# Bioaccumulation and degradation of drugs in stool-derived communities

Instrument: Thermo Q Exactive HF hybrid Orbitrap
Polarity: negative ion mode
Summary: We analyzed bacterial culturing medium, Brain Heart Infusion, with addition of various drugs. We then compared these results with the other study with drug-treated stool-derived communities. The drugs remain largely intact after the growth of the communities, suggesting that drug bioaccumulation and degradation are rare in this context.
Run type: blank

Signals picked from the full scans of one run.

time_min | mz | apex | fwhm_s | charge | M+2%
2.06 | 169.086 | 2.5e4 | 5 | - | -
2.06 | 351.028 | 2.3e4 | 6 | - | -
2.06 | 112.040 | 2.1e4 | 2 | - | -
2.06 | 371.157 | 5.7e4 | 5 | - | -
2.06 | 194.082 | 3.8e4 | 38 | - | -
2.06 | 364.872 | 3.0e4 | 17 | - | -
2.06 | 126.030 | 2.3e4 | 6 | - | -
2.07 | 357.141 | 8.2e4 | 5 | - | -
2.07 | 239.067 | 3.9e4 | 2 | - | -
2.07 | 249.095 | 3.7e4 | 2 | - | -
2.07 | 347.017 | 2.8e4 | 13 | - | -
2.07 | 196.921 | 2.7e4 | 7 | - | -
2.07 | 146.024 | 2.6e4 | 4 | - | -
2.07 | 127.003 | 2.3e4 | 17 | - | -
2.07 | 265.031 | 2.1e4 | 3 | - | -
2.07 | 162.802 | 3.3e4 | 2 | - | -
2.07 | 279.857 | 2.6e4 | 2 | - | -
2.07 | 287.013 | 2.2e4 | 4 | - | -
2.07 | 189.852 | 2.1e4 | 1 | - | -
2.08 | 222.999 | 3.5e4 | 4 | - | -
2.08 | 240.871 | 2.6e4 | 6 | - | -
2.08 | 297.037 | 2.3e4 | 4 | - | -
2.08 | 178.883 | 2.1e4 | 4 | - | -
2.08 | 153.899 | 4.0e4 | 21 | - | -
2.08 | 124.983 | 2.6e4 | 2 | - | -
2.08 | 177.040 | 2.6e4 | 4 | - | -
2.08 | 207.139 | 2.5e4 | 4 | - | -
2.08 | 109.040 | 2.2e4 | 2 | - | -
2.09 | 289.885 | 3.0e4 | 19 | - | -
2.09 | 166.050 | 2.9e4 | 6 | - | -
2.09 | 359.017 | 2.4e4 | 2 | - | -
2.09 | 196.947 | 2.1e4 | 7 | - | -
2.09 | 157.069 | 3.0e4 | 3 | - | -
2.09 | 173.022 | 2.3e4 | 4 | - | -
2.10 | 159.029 | 6.0e4 | 5 | - | -
2.10 | 221.082 | 2.5e4 | 3 | - | -
2.10 | 257.919 | 2.5e4 | 8 | - | -
2.10 | 374.817 | 2.3e4 | 6 | - | -
2.12 | 330.807 | 9.5e4 | 25 | 1 | -
2.12 | 190.932 | 3.7e4 | 6 | - | -
2.12 | 235.908 | 3.2e4 | 29 | - | -
2.12 | 293.049 | 2.6e4 | 4 | - | -
2.12 | 98.906 | 2.5e4 | 3 | - | -
2.12 | 269.042 | 2.4e4 | 1 | - | -
2.12 | 172.830 | 2.2e4 | 2 | - | -
2.12 | 92.025 | 2.2e4 | 4 | - | -
2.12 | 112.992 | 3.3e4 | 5 | - | -
2.12 | 123.901 | 2.8e4 | 21 | - | -
2.12 | 181.899 | 2.4e4 | 4 | - | -
2.12 | 214.071 | 2.3e4 | 5 | - | -
2.12 | 227.140 | 2.1e4 | 4 | - | -
2.13 | 112.963 | 2.0e5 | 2 | - | -
2.13 | 190.880 | 4.3e4 | 4 | - | -
2.13 | 375.815 | 2.6e4 | 3 | - | -
2.13 | 197.963 | 2.1e5 | 16 | - | -
2.13 | 124.954 | 3.2e4 | 6 | - | -
2.13 | 253.010 | 2.8e4 | 7 | - | -
2.13 | 165.019 | 2.8e4 | 14 | - | -
2.13 | 233.104 | 2.7e4 | 1 | - | -
2.13 | 68.984 | 2.4e4 | 9 | - | -
2.13 | 206.988 | 2.1e4 | 2 | - | -
2.13 | 248.960 | 8.8e4 | 13 | - | -
2.13 | 274.890 | 4.4e4 | 9 | - | -
2.13 | 115.003 | 3.3e4 | 8 | - | -
2.13 | 103.976 | 2.7e4 | 4 | - | -
2.13 | 274.996 | 2.4e4 | 7 | - | -
2.13 | 254.990 | 2.4e4 | 2 | - | -
2.13 | 289.937 | 2.3e4 | 2 | - | -
2.14 | 351.045 | 2.9e4 | 5 | - | -
2.14 | 80.974 | 2.7e4 | 2 | - | -
2.14 | 156.030 | 2.2e4 | 7 | - | -
2.14 | 78.958 | 2.1e4 | 4 | - | -
2.14 | 137.986 | 6.5e4 | 10 | - | -
2.14 | 247.082 | 4.3e4 | 3 | - | -
2.14 | 332.849 | 2.9e4 | 5 | - | -
2.14 | 377.841 | 2.8e4 | 5 | - | -
2.14 | 265.011 | 2.2e4 | 4 | - | -
2.15 | 286.951 | 1.0e5 | 6 | - | -
2.15 | 232.879 | 4.8e4 | 14 | - | -
2.15 | 235.953 | 3.1e4 | 5 | - | -
2.15 | 397.030 | 2.9e4 | 5 | - | -
2.15 | 288.947 | 2.7e4 | 4 | - | -
2.15 | 150.915 | 2.6e4 | 3 | - | -
2.15 | 188.941 | 2.6e4 | 10 | - | -
2.15 | 98.971 | 2.6e4 | 5 | - | -
2.15 | 403.022 | 2.4e4 | 4 | - | -
2.15 | 331.933 | 2.4e4 | 3 | - | -
2.15 | 399.028 | 2.1e4 | 3 | - | -
2.15 | 172.957 | 8.9e4 | 8 | - | -
2.15 | 218.963 | 3.5e4 | 5 | - | -
2.15 | 424.797 | 3.5e4 | 11 | - | -
2.15 | 223.000 | 3.3e4 | 3 | - | -
2.15 | 263.015 | 2.6e4 | 3 | - | -
2.16 | 273.891 | 7.3e4 | 12 | - | -
2.16 | 142.981 | 6.3e4 | 10 | - | -
2.16 | 316.874 | 5.1e4 | 12 | - | -
2.16 | 233.104 | 3.2e4 | 3 | - | -
2.16 | 232.925 | 2.3e4 | 2 | - | -
2.16 | 403.879 | 2.2e4 | 2 | - | -
2.17 | 385.874 | 1.1e5 | 69 | - | -
2.17 | 94.916 | 3.2e4 | 9 | - | -
2.17 | 240.871 | 2.6e4 | 2 | - | -
2.17 | 429.037 | 2.4e4 | 2 | - | -
2.17 | 415.022 | 2.3e4 | 5 | - | -
2.17 | 376.813 | 1.4e5 | 24 | - | -
2.17 | 378.810 | 6.0e4 | 23 | - | -
2.17 | 398.794 | 6.0e4 | 18 | - | -
2.17 | 210.931 | 5.3e4 | 4 | - | -
2.17 | 262.854 | 4.4e4 | 6 | - | -
2.17 | 342.877 | 3.7e4 | 10 | - | -
2.17 | 164.956 | 3.6e4 | 10 | - | -
2.18 | 208.934 | 1.5e5 | 5 | - | -
2.18 | 248.887 | 1.2e5 | 19 | - | -
2.18 | 90.987 | 8.9e4 | 6 | - | -
2.18 | 162.878 | 6.8e4 | 3 | - | -
2.18 | 174.956 | 5.7e4 | 7 | - | -
2.18 | 272.883 | 5.0e4 | 38 | - | -
2.18 | 250.884 | 3.9e4 | 21 | - | -
2.18 | 124.885 | 3.6e4 | 3 | - | -
2.18 | 289.885 | 3.2e4 | 4 | - | -
2.18 | 126.030 | 2.1e4 | 3 | - | -
2.18 | 401.042 | 2.1e4 | 3 | - | -
2.19 | 104.953 | 5.9e4 | 9 | - | -
2.19 | 178.904 | 5.8e4 | 8 | - | -
2.19 | 210.969 | 4.5e4 | 4 | - | -
2.19 | 208.973 | 4.3e4 | 14 | - | -
2.19 | 279.857 | 4.2e4 | 4 | - | -
2.19 | 77.004 | 3.9e4 | 14 | - | -
2.19 | 186.865 | 3.6e4 | 9 | - | -
2.19 | 173.045 | 3.4e4 | 4 | - | -
2.19 | 322.775 | 2.8e4 | 3 | - | -
2.19 | 325.862 | 1.3e5 | 9 | - | -
2.19 | 327.859 | 5.8e4 | 3 | - | -
2.19 | 118.930 | 4.0e4 | 6 | - | -
2.19 | 172.830 | 3.7e4 | 3 | - | -
2.19 | 145.861 | 3.3e4 | 2 | - | -
2.19 | 168.836 | 3.2e4 | 4 | - | -
2.19 | 184.007 | 2.9e4 | 7 | - | -
2.20 | 143.864 | 1.5e5 | 5 | - | -
2.20 | 366.783 | 5.8e4 | 2 | - | -
2.20 | 130.874 | 5.1e4 | 4 | - | -
2.20 | 168.875 | 4.7e4 | 3 | - | -
2.20 | 179.902 | 4.6e4 | 8 | - | -
2.20 | 368.781 | 4.4e4 | 5 | - | -
2.20 | 321.904 | 4.3e4 | 3 | - | -
2.20 | 320.778 | 4.2e4 | 5 | - | -
2.20 | 147.066 | 3.6e4 | 27 | - | -
2.20 | 171.871 | 3.5e4 | 3 | - | -
2.20 | 164.873 | 1.2e5 | 3 | - | -
2.20 | 125.872 | 8.1e4 | 2 | - | -
2.20 | 163.897 | 7.6e4 | 4 | - | -
2.20 | 225.897 | 5.1e4 | 2 | - | -
2.20 | 318.830 | 5.0e4 | 5 | - | -
2.20 | 131.071 | 3.3e4 | 23 | - | -
2.21 | 110.898 | 2.5e5 | 3 | - | -
2.21 | 267.848 | 1.6e5 | 4 | - | -
2.21 | 165.074 | 1.1e5 | 40 | - | -
2.21 | 299.919 | 1.1e5 | 4 | - | -
2.21 | 273.827 | 7.5e4 | 3 | - | -
2.21 | 282.985 | 7.1e4 | 3 | - | -
2.21 | 239.852 | 6.4e4 | 3 | - | -
2.21 | 119.907 | 5.7e4 | 3 | - | -
2.21 | 161.416 | 5.4e4 | 4 | - | -
2.21 | 88.987 | 4.9e4 | 2 | - | -
2.22 | 159.845 | 2.6e5 | 3 | - | -
2.22 | 223.029 | 2.6e5 | 3 | - | -
2.22 | 153.868 | 2.5e5 | 3 | - | -
2.22 | 225.026 | 2.3e5 | 2 | - | -
2.22 | 130.995 | 2.0e5 | 3 | - | -
2.22 | 174.839 | 1.7e5 | 2 | - | -
2.22 | 155.865 | 1.5e5 | 3 | - | -
2.22 | 154.928 | 1.4e5 | 4 | - | -
2.22 | 199.751 | 1.4e5 | 2 | - | -
2.22 | 164.796 | 1.3e5 | 2 | - | -
2.22 | 220.853 | 1.2e5 | 6 | - | -
2.22 | 134.894 | 1.1e5 | 3 | - | -
2.22 | 215.877 | 9.0e4 | 4 | - | -
2.22 | 217.865 | 8.9e4 | 3 | - | -
2.22 | 183.834 | 8.4e4 | 3 | - | -
2.22 | 112.895 | 8.1e4 | 2 | - | -
2.22 | 223.839 | 8.1e4 | 3 | - | -
2.22 | 211.874 | 7.1e4 | 3 | - | -
2.22 | 280.988 | 6.9e4 | 3 | - | -
2.22 | 160.270 | 6.5e4 | 3 | - | -
2.22 | 163.424 | 6.5e4 | 3 | - | -
2.22 | 246.913 | 5.7e4 | 3 | - | -
2.22 | 182.871 | 5.7e4 | 3 | - | -
2.22 | 163.846 | 5.6e4 | 2 | - | -
2.22 | 162.256 | 5.3e4 | 3 | - | -
2.22 | 220.845 | 4.9e4 | 3 | - | -
2.22 | 136.894 | 4.7e4 | 12 | - | -
2.23 | 179.840 | 2.4e5 | 3 | - | -
2.23 | 70.945 | 2.3e5 | 3 | - | -
2.23 | 96.921 | 2.1e5 | 3 | - | -
2.23 | 152.883 | 2.0e5 | 3 | - | -
2.23 | 181.837 | 2.0e5 | 3 | - | -
2.23 | 297.869 | 1.9e5 | 3 | - | -
2.23 | 150.886 | 1.9e5 | 3 | - | -
2.23 | 72.942 | 1.9e5 | 3 | - | -
2.23 | 172.842 | 1.7e5 | 2 | - | -
2.23 | 124.040 | 1.5e5 | 41 | - | -
2.23 | 209.834 | 1.5e5 | 3 | - | -
2.23 | 177.912 | 1.0e5 | 3 | - | -
2.23 | 223.900 | 9.9e4 | 3 | - | -
2.23 | 64.454 | 8.7e4 | 3 | - | -
2.23 | 301.863 | 8.2e4 | 3 | - | -
2.23 | 210.842 | 8.1e4 | 2 | - | -
2.23 | 244.916 | 7.9e4 | 2 | - | -
2.23 | 121.943 | 7.8e4 | 5 | - | -
2.23 | 64.455 | 7.8e4 | 3 | - | -
2.23 | 227.023 | 7.7e4 | 2 | - | -
2.23 | 188.954 | 7.5e4 | 2 | - | -
2.23 | 218.800 | 7.3e4 | 2 | - | -
2.23 | 80.974 | 7.0e4 | 4 | - | -
2.23 | 168.857 | 6.8e4 | 2 | - | -
2.23 | 176.836 | 5.4e4 | 3 | - | -
2.23 | 110.024 | 5.1e4 | 13 | - | -
2.23 | 143.034 | 3.4e4 | 12 | - | -
2.23 | 119.946 | 2.3e5 | 5 | - | -
2.23 | 215.868 | 1.9e5 | 3 | - | -
2.23 | 203.799 | 1.4e5 | 3 | - | -
2.23 | 199.856 | 1.2e5 | 3 | - | -
2.23 | 220.797 | 8.6e4 | 3 | - | -
2.23 | 63.955 | 7.8e4 | 3 | - | -
2.23 | 63.956 | 7.0e4 | 3 | - | -
2.23 | 196.877 | 4.2e4 | 4 | - | -
2.23 | 132.953 | 3.8e4 | 10 | - | -
2.23 | 157.069 | 3.2e4 | 18 | - | -
2.24 | 299.866 | 1.8e5 | 3 | - | -
2.24 | 261.892 | 1.2e5 | 4 | - | -
2.24 | 170.944 | 1.2e5 | 6 | - | -
2.24 | 263.889 | 1.1e5 | 4 | - | -
2.24 | 333.839 | 7.5e4 | 3 | - | -
2.24 | 144.045 | 7.2e4 | 6 | - | -
2.24 | 222.842 | 7.1e4 | 4 | - | -
2.24 | 184.876 | 5.9e4 | 4 | - | -
2.24 | 150.001 | 4.3e4 | 5 | - | -
2.24 | 174.886 | 4.3e4 | 3 | - | -
2.24 | 315.010 | 3.2e4 | 8 | - | -
2.25 | 265.851 | 2.2e5 | 4 | - | -
2.25 | 213.879 | 1.7e5 | 5 | - | -
2.25 | 319.827 | 1.6e5 | 3 | - | -
2.25 | 164.797 | 1.4e5 | 2 | - | -
2.25 | 90.987 | 9.7e4 | 8 | - | -
2.25 | 232.854 | 8.8e4 | 4 | - | -
2.25 | 172.941 | 6.4e4 | 2 | - | -
2.25 | 114.055 | 5.7e4 | 35 | - | -
2.25 | 306.773 | 5.5e4 | 5 | - | -
2.25 | 320.778 | 4.2e4 | 2 | - | -
2.25 | 200.998 | 3.9e4 | 4 | - | -
2.25 | 289.012 | 3.9e4 | 6 | - | -
2.25 | 131.071 | 2.8e4 | 13 | - | -
2.25 | 143.864 | 2.3e5 | 3 | - | -
2.25 | 112.964 | 1.4e5 | 3 | - | -
2.25 | 216.877 | 8.2e4 | 2 | - | -
2.25 | 130.874 | 6.6e4 | 3 | - | -
2.25 | 222.850 | 5.9e4 | 8 | - | -
2.25 | 164.827 | 5.8e4 | 3 | - | -
2.25 | 321.904 | 5.5e4 | 4 | - | -
2.25 | 183.848 | 4.7e4 | 3 | - | -
2.25 | 213.078 | 4.5e4 | 4 | - | -
2.25 | 128.062 | 4.2e4 | 3 | - | -
2.26 | 214.880 | 1.5e5 | 3 | - | -
2.26 | 248.887 | 1.4e5 | 3 | - | -
2.26 | 230.882 | 1.2e5 | 3 | - | -
2.26 | 130.957 | 1.1e5 | 13 | - | -
2.26 | 265.877 | 7.3e4 | 2 | - | -
2.26 | 232.879 | 5.8e4 | 2 | - | -
2.26 | 180.066 | 5.2e4 | 8 | - | -
2.26 | 205.009 | 3.9e4 | 6 | - | -
2.26 | 124.885 | 3.9e4 | 11 | - | -
2.27 | 375.845 | 8.2e4 | 7 | - | -
2.27 | 398.794 | 7.6e4 | 2 | - | -
2.27 | 209.004 | 7.1e4 | 17 | - | -
2.27 | 316.874 | 6.4e4 | 3 | - | -
2.27 | 208.973 | 4.1e4 | 7 | - | -
2.27 | 377.841 | 3.7e4 | 5 | - | -
2.27 | 125.005 | 2.8e4 | 4 | - | -
2.27 | 112.962 | 2.1e5 | 5 | - | -
2.27 | 175.001 | 4.7e4 | 6 | - | -
2.27 | 77.004 | 4.6e4 | 8 | - | -
2.27 | 257.006 | 3.6e4 | 12 | - | -
2.27 | 157.025 | 2.9e4 | 4 | - | -
2.27 | 305.216 | 2.7e4 | 8 | - | -
2.27 | 119.016 | 2.2e4 | 5 | - | -
2.28 | 412.003 | 6.5e4 | 2 | - | -
2.28 | 159.007 | 5.4e4 | 12 | - | -
2.28 | 305.023 | 4.1e4 | 10 | - | -
2.28 | 301.012 | 3.4e4 | 9 | - | -
2.28 | 204.993 | 3.3e4 | 2 | - | -
2.28 | 140.980 | 3.1e4 | 6 | - | -
2.28 | 490.019 | 2.8e4 | 2 | - | -
2.28 | 319.038 | 2.7e4 | 6 | - | -
2.28 | 141.016 | 2.4e4 | 4 | - | -
2.28 | 126.019 | 2.3e4 | 6 | - | -
2.29 | 344.016 | 2.3e5 | 3 | 1 | 31
2.29 | 207.107 | 1.8e5 | 2 | - | -
2.29 | 333.987 | 1.7e5 | 2 | - | -
2.29 | 266.073 | 1.6e5 | 2 | - | -
2.29 | 197.963 | 1.3e5 | 7 | - | -
2.29 | 517.160 | 1.3e5 | 2 | - | -
2.29 | 422.032 | 1.2e5 | 2 | - | -
2.29 | 507.132 | 1.2e5 | 1 | - | -
2.29 | 439.217 | 1.1e5 | 2 | - | -
2.29 | 335.984 | 1.1e5 | 2 | - | -
2.29 | 229.937 | 1.0e5 | 6 | - | -
2.29 | 344.089 | 8.0e4 | 2 | - | -
2.29 | 353.038 | 7.0e4 | 2 | - | -
2.29 | 285.000 | 6.3e4 | 9 | - | -
2.29 | 455.191 | 6.2e4 | 1 | - | -
2.29 | 304.102 | 6.0e4 | 2 | - | -
2.29 | 268.070 | 5.6e4 | 2 | - | -
2.29 | 281.025 | 5.4e4 | 5 | - | -
2.29 | 334.060 | 5.4e4 | 2 | - | -
2.29 | 352.049 | 5.3e4 | 2 | - | -
2.29 | 275.095 | 4.7e4 | 2 | - | -
2.29 | 283.004 | 4.4e4 | 7 | - | -
2.29 | 549.957 | 4.4e4 | 2 | - | -
2.29 | 137.035 | 4.2e4 | 12 | - | -
2.29 | 347.016 | 3.1e4 | 1 | - | -
2.29 | 219.008 | 2.8e4 | 3 | - | -
2.29 | 350.034 | 2.6e4 | 1 | - | -
2.29 | 118.029 | 2.5e4 | 3 | - | -
2.29 | 251.021 | 2.5e4 | 4 | - | -
2.29 | 111.006 | 2.4e4 | 15 | - | -
2.29 | 221.004 | 2.2e4 | 4 | - | -
2.30 | 292.076 | 2.2e5 | 2 | - | -
2.30 | 232.932 | 2.2e5 | 3 | 1 | -
2.30 | 282.047 | 9.4e4 | 2 | - | -
2.30 | 223.020 | 6.7e4 | 13 | - | -
2.30 | 259.001 | 6.3e4 | 7 | - | -
2.30 | 360.063 | 5.5e4 | 2 | - | -
2.30 | 255.026 | 5.1e4 | 12 | - | -
2.30 | 238.978 | 4.5e4 | 3 | - | -
2.30 | 137.986 | 4.0e4 | 14 | - | -
2.30 | 313.032 | 4.0e4 | 8 | - | -
2.30 | 271.021 | 3.9e4 | 13 | - | -
2.30 | 297.020 | 3.8e4 | 4 | - | -
2.30 | 287.033 | 3.7e4 | 9 | - | -
2.30 | 438.005 | 3.7e4 | 2 | - | -
2.30 | 165.019 | 3.5e4 | 16 | - | -
2.30 | 286.912 | 3.3e4 | 12 | - | -
2.30 | 185.947 | 3.0e4 | 2 | - | -
2.30 | 173.081 | 2.8e4 | 3 | - | -
2.30 | 185.006 | 2.8e4 | 2 | - | -
2.30 | 248.922 | 2.7e4 | 3 | - | -
2.30 | 135.006 | 2.7e4 | 2 | - | -
2.30 | 103.976 | 2.7e4 | 3 | - | -
2.30 | 237.035 | 2.6e4 | 7 | - | -
2.30 | 118.040 | 2.4e4 | 3 | - | -
2.30 | 343.009 | 2.4e4 | 2 | - | -
2.30 | 222.983 | 2.3e4 | 4 | - | -
2.30 | 157.011 | 2.2e4 | 4 | - | -
2.30 | 343.021 | 2.2e4 | 3 | - | -
2.30 | 113.008 | 1.9e5 | 2 | - | -
2.30 | 135.970 | 1.2e5 | 17 | - | -
2.30 | 273.017 | 6.4e4 | 14 | - | -
2.30 | 194.988 | 5.8e4 | 6 | - | -
2.30 | 175.981 | 4.9e4 | 4 | - | -
2.30 | 167.090 | 4.0e4 | 1 | - | -
2.30 | 284.044 | 3.6e4 | 1 | - | -
2.30 | 310.002 | 2.6e4 | 2 | - | -
2.30 | 248.960 | 5.9e4 | 6 | - | -
2.30 | 353.025 | 3.3e4 | 9 | - | -
2.30 | 307.003 | 2.7e4 | 5 | - | -
2.30 | 170.987 | 2.1e4 | 2 | - | -
2.31 | 349.013 | 4.1e4 | 9 | - | -
2.31 | 159.085 | 3.2e4 | 3 | - | -
2.31 | 152.996 | 3.1e4 | 10 | - | -
2.31 | 351.009 | 2.8e4 | 6 | - | -
2.31 | 156.030 | 2.6e4 | 3 | - | -
2.31 | 142.995 | 2.2e4 | 4 | - | -
2.32 | 160.838 | 1.0e5 | 2 | - | -
2.32 | 239.015 | 3.7e4 | 6 | - | -
2.32 | 153.030 | 3.0e4 | 7 | - | -
2.32 | 283.021 | 2.9e4 | 9 | - | -
2.32 | 196.946 | 2.6e4 | 5 | - | -
2.32 | 113.006 | 2.0e5 | 3 | - | -
2.32 | 276.018 | 9.7e4 | 8 | - | -
2.32 | 118.930 | 4.7e4 | 4 | - | -
2.32 | 61.996 | 4.5e4 | 5 | - | -
2.32 | 164.927 | 3.6e4 | 8 | - | -
2.32 | 129.936 | 3.4e4 | 4 | - | -
2.32 | 123.019 | 2.6e4 | 4 | - | -
2.32 | 217.030 | 2.3e4 | 5 | - | -
2.32 | 129.030 | 2.2e4 | 2 | - | -
2.32 | 253.030 | 2.1e4 | 5 | - | -
2.33 | 102.956 | 2.0e5 | 8 | - | -
2.33 | 174.956 | 1.4e5 | 16 | - | -
2.33 | 104.953 | 8.6e4 | 5 | - | -
2.33 | 138.987 | 5.1e4 | 15 | - | -
2.33 | 207.931 | 4.5e4 | 15 | - | -
2.33 | 265.989 | 4.0e4 | 4 | - | -
2.33 | 139.998 | 3.9e4 | 35 | - | -
2.33 | 332.849 | 3.4e4 | 8 | - | -
2.33 | 313.838 | 3.1e4 | 3 | - | -
2.33 | 124.954 | 2.8e4 | 8 | - | -
2.33 | 118.022 | 2.3e4 | 6 | - | -
2.33 | 186.113 | 2.1e4 | 5 | - | -
2.33 | 112.015 | 2.1e4 | 3 | - | -
